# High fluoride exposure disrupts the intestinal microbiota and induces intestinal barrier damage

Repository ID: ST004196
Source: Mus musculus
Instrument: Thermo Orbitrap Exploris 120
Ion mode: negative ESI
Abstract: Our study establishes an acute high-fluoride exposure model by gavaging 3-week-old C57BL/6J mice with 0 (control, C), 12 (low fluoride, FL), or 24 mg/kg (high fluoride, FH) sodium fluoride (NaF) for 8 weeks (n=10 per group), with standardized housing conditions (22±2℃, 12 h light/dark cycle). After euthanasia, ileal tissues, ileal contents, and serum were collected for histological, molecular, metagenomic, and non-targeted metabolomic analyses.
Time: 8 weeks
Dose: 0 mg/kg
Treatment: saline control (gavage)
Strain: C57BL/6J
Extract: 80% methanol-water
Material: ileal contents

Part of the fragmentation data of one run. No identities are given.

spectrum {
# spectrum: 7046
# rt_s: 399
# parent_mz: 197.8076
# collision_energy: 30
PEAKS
(160.8418,235);(162.8388,619);(197.8076,999)
}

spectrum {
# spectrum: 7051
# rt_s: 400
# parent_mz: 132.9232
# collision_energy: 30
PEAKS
(100.9334,218);(115.9204,999);(132.9230,429)
}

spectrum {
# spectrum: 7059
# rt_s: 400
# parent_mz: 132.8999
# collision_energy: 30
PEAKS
(100.9334,238);(115.9204,999);(132.9002,272)
}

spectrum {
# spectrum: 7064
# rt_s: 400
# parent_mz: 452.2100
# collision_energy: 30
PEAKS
(100.9334,245);(130.0871,436);(142.9437,45);(170.9387,100);(416.3159,999);
(452.2095,130)
}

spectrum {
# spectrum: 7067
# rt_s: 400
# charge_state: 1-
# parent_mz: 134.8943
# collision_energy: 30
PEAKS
(117.9174,5);(134.8943,999)
}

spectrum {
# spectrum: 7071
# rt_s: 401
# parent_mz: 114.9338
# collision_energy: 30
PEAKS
(97.9312,15);(99.9256,94);(114.9338,999)
}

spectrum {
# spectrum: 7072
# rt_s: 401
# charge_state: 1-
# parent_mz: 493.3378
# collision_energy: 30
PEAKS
(147.0450,41);(164.0714,311);(297.2793,105);(426.3003,999);(434.2641,72);
(435.2623,710);(436.2630,704)
}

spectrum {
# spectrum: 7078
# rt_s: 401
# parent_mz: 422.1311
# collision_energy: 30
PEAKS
(103.9124,61);(118.8995,999);(386.1540,87);(422.1311,123)
}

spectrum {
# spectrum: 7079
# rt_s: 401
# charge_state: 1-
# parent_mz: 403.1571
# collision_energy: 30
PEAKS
(84.9385,112);(85.9388,93);(86.9369,90);(99.9256,999);(100.9257,831);
(100.9335,640);(101.9240,683);(101.9333,488);(102.9313,499);(116.9283,612);
(117.9284,535);(118.9257,460);(236.0058,96);(237.0071,107);(254.0178,130);
(255.0180,139);(268.0266,83);(294.0434,91);(343.1592,95);(361.1714,78);
(369.1389,366);(387.1493,454)
}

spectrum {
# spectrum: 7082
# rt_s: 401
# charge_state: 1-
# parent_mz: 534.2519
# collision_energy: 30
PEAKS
(100.9336,102);(116.9283,999);(280.2653,71);(309.2813,42);(465.3045,194);
(466.3060,594)
}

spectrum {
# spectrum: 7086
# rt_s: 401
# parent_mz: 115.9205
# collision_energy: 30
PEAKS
(99.9257,29);(115.9204,999)
}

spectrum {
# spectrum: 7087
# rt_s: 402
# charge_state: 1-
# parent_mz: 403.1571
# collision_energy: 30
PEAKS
(84.9384,114);(85.9388,89);(86.9368,77);(99.9256,999);(100.9257,764);
(100.9335,634);(101.9239,755);(101.9333,540);(102.9313,480);(116.9283,615);
(117.9285,468);(118.9256,420);(236.0055,98);(237.0075,114);(254.0177,121);
(255.0176,158);(268.0264,86);(294.0417,95);(343.1589,83);(361.1719,78);
(369.1388,357);(387.1492,464)
}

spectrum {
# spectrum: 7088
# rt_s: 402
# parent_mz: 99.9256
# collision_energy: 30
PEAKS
(83.9309,26);(99.9256,999)
}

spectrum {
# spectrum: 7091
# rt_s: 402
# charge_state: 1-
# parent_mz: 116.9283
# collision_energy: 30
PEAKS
(99.9257,15);(116.9283,999)
}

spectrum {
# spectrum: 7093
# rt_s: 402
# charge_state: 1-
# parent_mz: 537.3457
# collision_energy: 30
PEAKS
(100.9335,54);(309.2794,71);(433.2619,999);(434.2625,71)
}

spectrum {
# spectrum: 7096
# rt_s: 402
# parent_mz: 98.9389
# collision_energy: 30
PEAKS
(97.9312,10);(98.9389,999)
}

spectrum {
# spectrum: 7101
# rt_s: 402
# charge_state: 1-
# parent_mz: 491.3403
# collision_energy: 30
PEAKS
(433.2611,999);(434.2638,44)
}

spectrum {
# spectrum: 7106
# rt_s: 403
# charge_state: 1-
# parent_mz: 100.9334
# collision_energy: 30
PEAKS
(99.9257,10);(100.9333,999)
}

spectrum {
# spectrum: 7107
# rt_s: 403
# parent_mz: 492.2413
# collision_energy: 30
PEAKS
(100.9333,220);(212.9855,44);(433.2614,999);(434.2634,807);(456.2198,42);
(474.2307,79);(492.2413,83)
}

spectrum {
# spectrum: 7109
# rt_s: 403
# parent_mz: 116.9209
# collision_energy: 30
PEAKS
(99.9256,999)
}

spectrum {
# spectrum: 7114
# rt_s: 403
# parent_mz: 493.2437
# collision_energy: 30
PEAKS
(100.9334,185);(101.9334,62);(433.2620,114);(434.2636,999);(435.2613,942);
(475.2326,67);(493.2435,80)
}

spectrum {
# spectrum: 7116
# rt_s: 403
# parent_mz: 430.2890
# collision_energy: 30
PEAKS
(100.9334,70);(101.9334,40);(116.9283,65);(130.0871,265);(154.9439,59);
(155.9446,49);(172.9543,76);(173.9552,59);(392.3156,999);(393.3192,56);
(394.3223,133)
}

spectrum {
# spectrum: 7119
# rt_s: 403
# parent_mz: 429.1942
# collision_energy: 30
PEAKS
(100.9334,307);(116.9282,281);(130.0871,463);(131.0905,44);(154.9437,289);
(172.9544,342);(392.3156,999);(393.3192,822)
}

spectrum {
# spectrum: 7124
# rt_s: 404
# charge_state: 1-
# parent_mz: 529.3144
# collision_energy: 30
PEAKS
(64.0696,43);(80.9651,108);(100.9336,60);(116.9285,626);(200.8584,999);
(201.8582,60);(393.3179,92);(405.1865,40);(433.2624,982);(434.2633,200);
(435.2626,534)
}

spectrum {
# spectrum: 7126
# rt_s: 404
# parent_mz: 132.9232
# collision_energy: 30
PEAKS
(100.9334,218);(115.9204,999);(132.9230,428)
}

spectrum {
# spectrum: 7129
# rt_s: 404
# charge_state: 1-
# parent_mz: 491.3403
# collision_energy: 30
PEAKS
(100.9334,60);(434.2639,195);(435.2612,999);(436.2625,41)
}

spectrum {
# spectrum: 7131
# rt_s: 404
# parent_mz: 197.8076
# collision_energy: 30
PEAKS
(160.8418,223);(162.8388,613);(197.8075,999)
}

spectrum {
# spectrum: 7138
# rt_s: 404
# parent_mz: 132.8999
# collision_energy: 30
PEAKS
(100.9334,220);(115.9204,999);(132.9000,334)
}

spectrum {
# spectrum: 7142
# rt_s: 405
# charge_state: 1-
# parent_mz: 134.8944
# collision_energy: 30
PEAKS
(134.8677,22);(134.8944,999);(134.9217,9)
}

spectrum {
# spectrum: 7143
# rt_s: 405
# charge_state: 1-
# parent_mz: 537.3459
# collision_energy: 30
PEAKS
(80.9653,116);(129.1288,74);(213.0950,173);(217.0901,131);(245.9429,48);
(255.2332,78);(281.0522,201);(284.2573,63);(351.2530,127);(415.1976,62);
(433.2564,61);(434.2640,246);(435.2613,999);(455.8315,54);(480.3068,56)
}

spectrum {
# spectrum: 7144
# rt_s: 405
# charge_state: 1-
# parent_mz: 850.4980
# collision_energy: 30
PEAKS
(99.9255,41);(116.9282,999)
}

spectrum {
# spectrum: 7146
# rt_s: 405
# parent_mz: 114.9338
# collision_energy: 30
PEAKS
(71.0137,7);(97.9311,15);(99.9256,109);(114.9338,999)
}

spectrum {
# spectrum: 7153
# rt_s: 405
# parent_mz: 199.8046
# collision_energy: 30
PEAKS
(63.9684,24);(99.9257,107);(141.1354,24);(162.8388,426);(164.8358,426);
(171.2103,25);(199.8046,999)
}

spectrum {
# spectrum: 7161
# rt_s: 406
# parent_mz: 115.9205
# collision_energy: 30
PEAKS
(99.9256,26);(115.9204,999)
}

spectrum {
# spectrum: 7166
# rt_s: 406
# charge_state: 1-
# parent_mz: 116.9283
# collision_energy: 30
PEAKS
(99.9256,17);(116.9284,999)
}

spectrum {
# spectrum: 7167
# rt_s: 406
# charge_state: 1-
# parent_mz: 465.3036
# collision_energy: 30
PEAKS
(96.9599,73);(465.3027,999)
}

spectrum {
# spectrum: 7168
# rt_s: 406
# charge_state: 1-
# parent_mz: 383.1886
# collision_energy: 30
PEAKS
(84.9386,71);(99.9257,28);(100.9335,91);(116.9283,341);(321.1881,54);
(337.3474,17);(339.1985,149);(365.1775,31);(383.1884,999)
}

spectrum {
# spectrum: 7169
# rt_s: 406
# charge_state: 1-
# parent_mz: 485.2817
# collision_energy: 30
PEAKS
(53.9212,38);(75.9044,5);(100.9333,48);(112.8540,6);(116.9284,16);
(182.8591,6);(230.9413,9);(382.2514,30);(459.6562,6);(485.2817,999)
}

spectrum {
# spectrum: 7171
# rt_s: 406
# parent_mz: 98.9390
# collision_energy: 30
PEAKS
(97.9311,9);(98.9389,999)
}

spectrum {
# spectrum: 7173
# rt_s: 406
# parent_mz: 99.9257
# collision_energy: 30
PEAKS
(83.9308,28);(99.9256,999)
}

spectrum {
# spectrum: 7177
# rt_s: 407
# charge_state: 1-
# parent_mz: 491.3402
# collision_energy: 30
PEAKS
(434.2642,201);(435.2613,999)
}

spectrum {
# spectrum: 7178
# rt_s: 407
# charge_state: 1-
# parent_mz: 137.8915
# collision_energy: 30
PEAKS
(93.0341,6);(137.8914,999)
}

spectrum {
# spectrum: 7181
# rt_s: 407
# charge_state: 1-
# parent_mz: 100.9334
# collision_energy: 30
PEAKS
(99.9257,11);(100.9333,999)
}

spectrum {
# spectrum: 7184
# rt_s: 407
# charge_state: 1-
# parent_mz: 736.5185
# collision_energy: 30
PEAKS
(116.9281,8);(119.0345,5);(200.8583,9);(277.2153,6);(279.2307,10);
(687.5460,6);(736.5171,999)
}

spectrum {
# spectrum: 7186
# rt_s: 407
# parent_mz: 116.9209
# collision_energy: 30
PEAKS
(99.9257,999)
}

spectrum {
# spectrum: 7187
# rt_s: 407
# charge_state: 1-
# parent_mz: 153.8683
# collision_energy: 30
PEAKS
(57.9217,10);(153.8683,999)
}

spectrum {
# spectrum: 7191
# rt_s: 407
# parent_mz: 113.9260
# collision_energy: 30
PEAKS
(44.9982,6);(97.9312,31);(113.9259,999)
}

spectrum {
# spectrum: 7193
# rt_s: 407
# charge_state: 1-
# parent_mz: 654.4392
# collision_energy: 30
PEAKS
(100.9336,41);(116.9282,999);(355.3200,84);(398.3615,65);(410.3631,52);
(608.5605,79);(616.2017,50);(618.2033,95)
}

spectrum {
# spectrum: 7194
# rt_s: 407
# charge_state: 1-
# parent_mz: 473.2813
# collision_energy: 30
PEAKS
(100.9330,7);(113.0239,6);(164.0728,6);(267.1151,10);(405.2607,9);
(434.8356,6);(437.2886,6);(473.2812,999)
}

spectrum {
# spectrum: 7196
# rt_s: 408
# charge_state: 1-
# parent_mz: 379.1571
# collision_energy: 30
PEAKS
(84.9385,201);(85.9387,100);(99.9256,492);(100.9256,239);(100.9334,329);
(101.9335,178);(116.9282,999);(117.9283,509);(318.1591,288);(336.1696,373);
(344.1385,220);(362.1488,390);(379.1573,77)
}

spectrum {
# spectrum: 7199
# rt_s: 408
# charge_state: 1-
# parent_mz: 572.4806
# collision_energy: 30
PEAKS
(80.9651,999);(96.9607,92);(100.9341,96);(112.9373,112);(116.9282,637);
(117.9286,181);(152.9960,112);(297.2802,143);(493.3338,132);(536.5110,87);
(554.4402,106)
}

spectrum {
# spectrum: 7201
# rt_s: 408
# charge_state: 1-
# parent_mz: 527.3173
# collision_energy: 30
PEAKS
(100.9334,140);(433.2620,999);(434.2643,45);(437.6523,41);(453.3940,118);
(527.3199,91)
}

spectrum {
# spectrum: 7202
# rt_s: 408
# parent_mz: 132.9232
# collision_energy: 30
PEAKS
(100.9334,224);(115.9204,999);(132.9231,416)
}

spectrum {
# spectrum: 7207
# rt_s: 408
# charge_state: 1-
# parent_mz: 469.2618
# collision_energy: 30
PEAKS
(100.9334,999);(241.2169,292)
}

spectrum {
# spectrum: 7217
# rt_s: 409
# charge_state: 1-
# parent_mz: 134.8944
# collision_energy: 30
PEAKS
(117.9178,11);(134.8943,999)
}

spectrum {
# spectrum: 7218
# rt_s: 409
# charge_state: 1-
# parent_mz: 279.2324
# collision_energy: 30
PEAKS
(279.1685,10);(279.2321,999);(279.2964,7);(279.3119,7)
}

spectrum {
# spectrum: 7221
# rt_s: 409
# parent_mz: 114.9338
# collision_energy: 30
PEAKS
(97.9312,15);(99.9257,41);(114.9338,999)
}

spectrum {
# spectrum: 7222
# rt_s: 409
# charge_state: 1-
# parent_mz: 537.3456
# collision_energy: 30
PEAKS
(100.9337,46);(127.9243,72);(152.9952,50);(237.2219,421);(238.2260,89);
(254.2484,147);(255.2281,114);(263.2371,149);(264.2408,56);(268.2635,45);
(280.2642,748);(281.2678,207);(296.2588,123);(309.2792,131);(433.2622,999);
(434.2636,54);(488.4846,70);(489.4843,52);(504.4766,66);(505.4829,54);
(506.4933,127);(507.4971,104)
}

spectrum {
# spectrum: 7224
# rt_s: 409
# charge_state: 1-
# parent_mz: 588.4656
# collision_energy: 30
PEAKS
(336.2207,9);(350.2352,11);(588.4645,999)
}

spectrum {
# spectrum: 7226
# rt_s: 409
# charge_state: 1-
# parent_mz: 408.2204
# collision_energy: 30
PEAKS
(79.9570,6);(101.9410,8);(152.9956,6);(364.1712,9);(369.3368,6);
(408.2197,999)
}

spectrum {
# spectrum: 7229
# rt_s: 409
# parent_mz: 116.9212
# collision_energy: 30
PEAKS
(99.9256,999)
}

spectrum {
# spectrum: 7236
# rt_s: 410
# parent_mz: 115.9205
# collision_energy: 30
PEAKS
(99.9256,34);(115.9204,999)
}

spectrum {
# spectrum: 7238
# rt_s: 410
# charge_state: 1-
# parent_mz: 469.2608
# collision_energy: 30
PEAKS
(100.9333,999);(241.2167,263)
}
